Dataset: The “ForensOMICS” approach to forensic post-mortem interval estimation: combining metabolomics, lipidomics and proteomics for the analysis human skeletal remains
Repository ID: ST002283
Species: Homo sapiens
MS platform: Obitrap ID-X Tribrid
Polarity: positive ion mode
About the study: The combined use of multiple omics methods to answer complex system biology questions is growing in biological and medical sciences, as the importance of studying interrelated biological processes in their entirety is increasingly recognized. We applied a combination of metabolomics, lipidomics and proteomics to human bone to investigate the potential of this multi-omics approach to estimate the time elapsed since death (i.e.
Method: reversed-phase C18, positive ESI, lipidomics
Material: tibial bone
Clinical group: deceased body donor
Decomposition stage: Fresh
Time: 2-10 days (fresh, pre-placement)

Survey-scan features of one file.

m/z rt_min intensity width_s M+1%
537.6766 9.61 6.5e5 10 -
819.5106 9.62 7.6e5 6 96
798.6799 9.63 2.0e6 8 -
756.6703 9.63 1.5e6 5 56
969.8169 9.63 9.4e5 17 -
942.7921 9.63 9.1e5 14 -
920.6874 9.64 1.9e6 15 -
887.6090 9.64 1.4e6 4 53
571.4605 9.64 1.2e6 5 -
865.6878 9.64 1.0e6 17 -
770.6499 9.64 9.9e5 3 -
994.8565 9.64 9.2e5 8 -
628.4633 9.64 7.8e5 8 -
841.5233 9.64 7.7e5 7 -
989.6763 9.64 7.1e5 6 104
776.5720 9.64 7.1e5 8 -
540.4107 9.64 6.8e5 10 -
452.3952 9.64 6.8e5 18 -
811.6415 9.64 6.6e5 16 -
990.8323 9.65 3.2e6 9 69
907.6975 9.65 2.7e6 16 -
608.5974 9.65 1.4e6 4 43
753.9732 9.65 1.0e6 4 -
796.6655 9.67 2.5e6 7 -
524.3747 9.67 1.2e6 9 -
933.7130 9.67 9.5e5 13 -
1018.8641 9.67 8.6e5 15 -
782.6855 9.67 3.3e6 7 52
839.7151 9.67 1.5e6 13 -
956.7899 9.68 3.1e6 13 -
873.7512 9.68 2.2e6 15 -
539.3840 9.68 7.3e5 2 -
998.8021 9.68 7.2e5 7 -
994.8274 9.69 1.0e6 12 -
568.4006 9.69 9.8e5 23 -
981.8514 9.69 7.5e5 10 -
773.2740 9.69 6.8e5 4 -
1019.8673 9.69 6.7e5 7 -
772.2735 9.70 8.2e5 5 -
983.7903 9.70 7.1e5 6 -
864.7280 9.71 2.0e6 13 -
844.7031 9.71 1.6e6 15 -
891.7025 9.71 7.0e5 12 -
637.1149 9.72 8.5e5 7 -
962.8343 9.74 2.9e6 13 -
758.6660 9.74 1.6e6 6 72
890.7435 9.75 2.7e6 10 -
892.7590 9.75 2.6e6 14 63
957.7872 9.75 2.4e6 17 -
724.6240 9.75 2.4e6 6 63
842.6951 9.75 2.1e6 16 -
836.6954 9.75 1.8e6 12 -
900.7726 9.75 1.5e6 12 -
822.6802 9.75 1.1e6 12 -
786.6987 9.75 8.9e5 3 -
838.6615 9.75 8.5e5 8 -
954.7440 9.75 8.4e5 7 -
996.7914 9.75 6.9e5 15 -
679.5662 9.76 1.2e6 6 68
865.7321 9.76 1.1e6 14 -
804.6717 9.76 1.0e6 6 -
837.6577 9.76 9.7e5 8 -
838.7115 9.77 2.2e6 10 -
968.8105 9.77 1.9e6 17 -
696.5927 9.77 1.8e6 6 68
605.5504 9.77 1.7e6 4 -
549.0628 9.77 1.1e6 5 -
539.3846 9.77 1.0e6 3 -
612.4269 9.77 8.2e5 22 -
552.6869 9.77 6.9e5 8 -
966.7940 9.78 2.5e6 9 -
940.7763 9.78 2.4e6 14 -
563.4032 9.78 2.0e6 18 -
369.3524 9.78 1.7e6 11 30
891.7476 9.78 1.3e6 12 -
645.5433 9.78 1.1e6 4 55
831.6684 9.78 1.0e6 11 -
815.6351 9.78 9.0e5 3 -
823.0739 9.78 6.8e5 4 -
1002.8300 9.78 6.6e5 11 -
666.6036 9.79 1.7e6 5 40
578.4131 9.79 1.1e6 14 -
1000.8164 9.79 1.0e6 21 -
607.7640 9.79 1.0e6 6 -
524.7093 9.79 8.6e5 11 -
901.7109 9.79 7.8e5 11 -
888.6125 9.79 6.8e5 9 -
899.7694 9.80 2.3e6 12 -
815.6750 9.81 2.5e6 8 47
980.8459 9.81 1.5e6 11 -
519.3772 9.81 1.1e6 9 -
563.7374 9.81 1.1e6 16 -
598.0859 9.81 1.0e6 8 -
989.7874 9.81 7.9e5 10 -
534.3872 9.81 7.7e5 19 -
594.9472 9.81 7.1e5 14 -
523.3358 9.81 6.7e5 12 -
967.7984 9.83 1.5e6 10 -
554.0596 9.83 1.1e6 11 -
987.7831 9.84 2.3e6 13 72
905.6978 9.84 1.0e6 9 -
992.8064 9.84 8.5e5 6 -
663.5713 9.84 7.5e5 6 -
841.6905 9.85 3.4e6 15 -
817.7153 9.85 3.2e6 4 54
1011.8606 9.85 2.2e6 11 -
918.7751 9.85 2.0e6 13 71
821.7057 9.85 1.9e6 15 -
813.6989 9.85 1.7e6 6 30
684.6135 9.85 1.6e6 3 45
863.6730 9.85 1.1e6 11 -
856.7508 9.85 9.2e5 19 -
1037.8775 9.85 8.3e5 6 -
942.7385 9.85 8.0e5 9 -
491.8763 9.85 7.6e5 43 -
581.7025 9.85 7.1e5 7 -
912.7657 9.86 2.4e6 15 -
964.7783 9.86 2.0e6 15 65
916.7600 9.86 1.4e6 10 -
848.7333 9.87 2.2e6 18 59
670.6111 9.88 3.4e6 5 38
632.6323 9.88 3.0e6 5 48
552.3523 9.88 9.1e5 34 -
596.3784 9.88 7.7e5 7 -
884.7372 9.89 1.7e6 16 82
1013.7991 9.89 1.3e6 14 -
907.2588 9.89 1.1e6 5 -
913.7650 9.90 1.7e6 7 -
906.2582 9.90 8.7e5 5 -
858.6827 9.91 1.1e6 5 -
644.5955 9.92 1.3e6 5 55
954.7755 9.92 1.0e6 25 -
665.7968 9.92 6.5e5 5 94
683.6015 9.93 1.5e6 10 -
957.8120 9.93 6.8e5 7 -
483.8790 9.94 8.7e5 43 -
822.0721 9.95 2.9e6 7 23
829.7178 9.95 2.7e6 13 39
941.8202 9.95 2.4e6 12 -
880.6154 9.95 2.2e6 4 -
1140.8192 9.95 2.1e6 4 -
1036.8736 9.95 1.3e6 12 -
786.6811 9.95 1.0e6 4 -
932.1365 9.95 9.0e5 3 -
710.6265 9.95 7.4e5 14 -
968.6698 9.95 6.6e5 2 -
946.1534 9.96 1.7e6 4 -
996.8691 9.96 1.2e6 7 -
469.3615 9.96 9.1e5 37 -
1014.8012 9.96 8.8e5 13 -
628.4996 9.96 7.7e5 6 -
1012.8650 9.96 6.8e5 12 -
866.7745 9.97 8.3e5 9 -
820.0131 9.97 9.4e5 8 -
812.6967 9.98 2.9e6 6 68
840.7263 9.98 1.4e6 9 59
537.6766 9.98 8.4e5 7 79
419.3165 9.98 6.5e5 9 -
682.5980 9.99 2.8e6 9 -
796.6965 9.99 1.8e6 10 45
510.0337 9.99 7.2e5 8 -
822.7171 10.00 2.6e6 9 -
709.6170 10.00 1.5e6 10 -
892.7890 10.01 1.4e6 10 -
799.6425 10.01 7.5e5 8 -
646.9702 10.01 7.5e5 5 -
708.6139 10.02 2.8e6 10 -
838.7080 10.02 1.6e6 6 -
839.7151 10.02 1.4e6 6 -
823.7210 10.02 1.4e6 11 37
524.7092 10.03 6.7e5 5 -
867.7036 10.05 3.5e6 19 58
1020.8796 10.05 3.3e6 16 -
997.8042 10.05 2.8e6 17 67
965.7169 10.05 1.5e6 7 -
946.6549 10.05 1.3e6 13 -
844.7409 10.05 1.2e6 7 61
662.6453 10.05 1.0e6 4 -
945.7730 10.05 8.2e5 15 -
1022.8861 10.05 7.8e5 13 -
841.5236 10.05 7.5e5 14 -
612.7611 10.05 6.9e5 9 -
771.5530 10.05 6.7e5 4 -
782.6867 10.06 1.4e6 7 55
924.6418 10.06 1.2e6 14 -
910.1245 10.06 1.2e6 11 -
664.4598 10.06 6.8e5 28 -
845.0883 10.06 6.6e5 4 -
734.6296 10.07 1.9e6 8 54
880.6154 10.07 1.7e6 8 -
902.6285 10.07 1.5e6 5 -
904.6805 10.07 1.1e6 6 -
665.9216 10.07 7.6e5 12 -
820.0124 10.07 6.8e5 14 -
612.5045 10.07 6.4e5 87 -
964.7137 10.08 2.6e6 11 -
1021.8833 10.08 2.1e6 16 -
788.6092 10.08 1.7e6 10 -
931.6359 10.08 9.3e5 18 -
1038.7777 10.08 8.8e5 21 -
